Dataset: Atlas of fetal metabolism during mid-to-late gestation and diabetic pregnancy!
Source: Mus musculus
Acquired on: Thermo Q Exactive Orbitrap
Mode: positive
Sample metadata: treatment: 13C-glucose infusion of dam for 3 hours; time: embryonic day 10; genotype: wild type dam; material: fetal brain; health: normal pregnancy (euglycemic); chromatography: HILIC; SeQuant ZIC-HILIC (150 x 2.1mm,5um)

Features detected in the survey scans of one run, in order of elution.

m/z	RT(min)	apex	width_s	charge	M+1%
212.0149	5.43	1.3e5	16	-	-
212.1115	5.43	1.2e5	29	1	9
217.0679	5.43	1.2e5	32	-	-
616.1756	5.43	8.8e4	106	1	44
445.0603	5.43	8.5e4	29	-	-
200.9779	5.43	6.1e4	16	-	-
204.0865	5.43	4.7e4	35	-	-
838.2017	5.43	2.4e4	25	1	55
816.2203	5.43	2.4e4	25	-	-
165.0310	5.43	2.4e4	22	-	-
455.1797	5.43	2.1e4	25	-	-
215.1024	5.43	1.9e4	61	-	-
667.0862	5.43	1.9e4	19	-	-
219.0746	5.43	1.6e4	29	-	-
224.1278	5.43	1.5e4	90	-	-
201.0124	5.43	1.5e4	13	-	-
160.9664	5.43	1.4e4	16	-	-
223.0958	5.43	1.3e4	51	-	-
587.0182	5.43	1.3e4	13	-	-
645.2078	5.43	1.2e4	13	-	-
183.1015	5.43	1.2e4	48	-	-
218.1019	5.43	1.2e4	48	-	-
238.1070	5.43	1.1e4	42	-	-
158.0963	5.43	1.1e4	41	-	-
166.1073	5.48	1.3e5	26	-	-
396.1078	5.48	1.0e5	16	-	-
222.0968	5.48	6.8e4	32	-	-
422.1041	5.48	5.0e4	19	-	-
224.1126	5.48	3.8e4	29	-	-
201.0221	5.48	3.0e4	22	-	-
212.1168	5.48	2.7e4	54	-	-
529.2183	5.48	2.3e4	13	-	-
201.0803	5.48	2.0e4	26	-	-
238.1279	5.48	1.9e4	42	-	-
196.0967	5.48	1.5e4	22	-	-
156.1017	5.48	1.1e4	51	-	-
103.0870	5.48	1.1e4	67	-	-
104.0745	5.48	1.1e4	25	-	-
384.2201	5.48	1.1e4	32	-	-
212.0866	5.53	1.4e5	48	-	-
